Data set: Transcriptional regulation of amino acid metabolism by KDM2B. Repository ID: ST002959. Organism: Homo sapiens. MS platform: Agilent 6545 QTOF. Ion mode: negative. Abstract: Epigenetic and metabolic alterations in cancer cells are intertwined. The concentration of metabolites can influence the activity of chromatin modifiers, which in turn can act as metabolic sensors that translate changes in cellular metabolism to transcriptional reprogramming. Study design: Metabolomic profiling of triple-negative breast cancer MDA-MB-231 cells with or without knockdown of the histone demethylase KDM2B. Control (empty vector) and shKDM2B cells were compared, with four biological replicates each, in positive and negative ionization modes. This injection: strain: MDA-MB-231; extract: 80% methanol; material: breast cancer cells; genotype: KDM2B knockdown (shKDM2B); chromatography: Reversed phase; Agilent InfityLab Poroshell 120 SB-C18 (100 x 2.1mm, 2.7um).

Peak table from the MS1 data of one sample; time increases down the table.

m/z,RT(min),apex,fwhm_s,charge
233.154,0.09,1.3e5,7,1
190.997,0.09,1.2e5,10,-
162.981,0.09,7.4e4,28,-
82.970,0.09,4.9e4,13,-
144.868,0.09,4.7e4,8,-
201.801,0.10,2.4e5,43,-
193.815,0.10,1.4e5,38,-
92.926,0.10,1.1e5,11,-
209.833,0.10,5.7e4,34,-
146.865,0.10,5.2e4,3,-
102.955,0.10,4.9e4,3,-
156.894,0.11,4.5e4,21,-
162.838,0.11,1.4e5,42,-
205.839,0.12,1.6e5,49,-
198.807,0.16,6.1e4,43,-
102.955,0.18,5.2e4,5,-
196.811,0.19,4.5e4,43,-
174.008,0.46,5.4e4,8,-
219.031,0.55,4.7e4,46,-
188.024,0.56,4.4e4,48,-
165.039,0.67,5.4e4,17,-
163.004,0.69,4.6e4,8,-
135.028,0.77,2.7e5,47,-
103.039,0.79,5.0e4,3,-
103.002,0.80,6.6e4,32,-
190.928,0.87,1.2e5,43,-
174.044,0.92,7.5e4,32,-
409.266,0.93,6.8e4,5,1
207.930,0.93,4.6e4,6,-
178.977,0.94,3.8e5,4,1
644.275,0.94,2.9e5,7,1
206.972,0.94,2.3e5,4,-
626.264,0.94,1.3e5,7,1
342.179,0.94,1.1e5,4,1
634.245,0.94,8.4e4,7,1
352.209,0.96,1.6e5,7,1
222.984,0.96,7.7e4,5,-
104.019,0.96,6.3e4,24,-
138.920,0.96,2.1e5,5,1
166.923,0.98,2.7e5,5,-
294.886,0.98,7.5e4,3,-
215.868,0.98,5.1e4,5,-
270.876,0.98,4.5e4,3,-
146.960,0.99,2.1e5,5,-
152.943,0.99,9.3e4,4,-
186.972,0.99,8.4e4,4,-
322.941,0.99,6.6e4,4,-
163.041,0.99,6.1e4,10,-
304.914,1.00,4.2e5,4,-
387.941,1.00,4.0e5,3,-
418.895,1.00,3.7e5,4,1
142.982,1.00,3.7e5,3,-
388.937,1.00,3.3e5,4,1
234.977,1.00,2.5e5,5,-
516.897,1.00,2.4e5,3,1
120.953,1.00,2.3e5,4,1
102.987,1.00,2.2e5,3,-
198.922,1.00,1.8e5,4,-
244.963,1.00,1.7e5,4,1
392.887,1.00,1.6e5,3,1
302.969,1.00,1.5e5,4,1
154.932,1.00,1.4e5,4,-
312.903,1.00,1.4e5,4,-
376.910,1.00,1.3e5,3,-
318.946,1.00,1.3e5,4,-
532.875,1.00,1.2e5,3,-
378.907,1.00,1.0e5,3,-
252.901,1.00,1.0e5,4,1
156.928,1.00,8.5e4,3,-
276.954,1.00,8.4e4,5,-
332.980,1.00,7.6e4,3,-
202.918,1.00,7.5e4,4,-
502.917,1.00,7.4e4,2,-
328.880,1.00,7.4e4,4,-
176.825,1.00,6.7e4,3,-
348.958,1.00,6.6e4,4,-
268.879,1.00,6.3e4,3,-
191.945,1.00,6.0e4,5,-
292.929,1.00,5.2e4,3,-
501.920,1.00,5.1e4,4,-
428.880,1.00,4.5e4,3,-
136.871,1.01,1.4e5,3,-
134.874,1.01,1.3e5,3,-
200.919,1.01,1.1e5,5,-
180.861,1.01,1.1e5,4,-
256.976,1.02,3.8e5,3,-
342.943,1.02,1.9e5,3,-
606.875,1.02,1.6e5,4,-
544.909,1.03,3.6e5,3,-
612.895,1.03,3.6e5,2,-
560.885,1.03,2.9e5,3,-
392.952,1.03,2.4e5,3,-
718.854,1.05,3.7e5,3,1
786.842,1.05,3.4e5,3,1
442.894,1.05,3.3e5,3,-
374.906,1.05,3.3e5,3,-
510.881,1.05,3.0e5,3,-
376.969,1.05,2.6e5,2,-
308.981,1.05,2.4e5,3,-
646.858,1.05,2.3e5,4,-
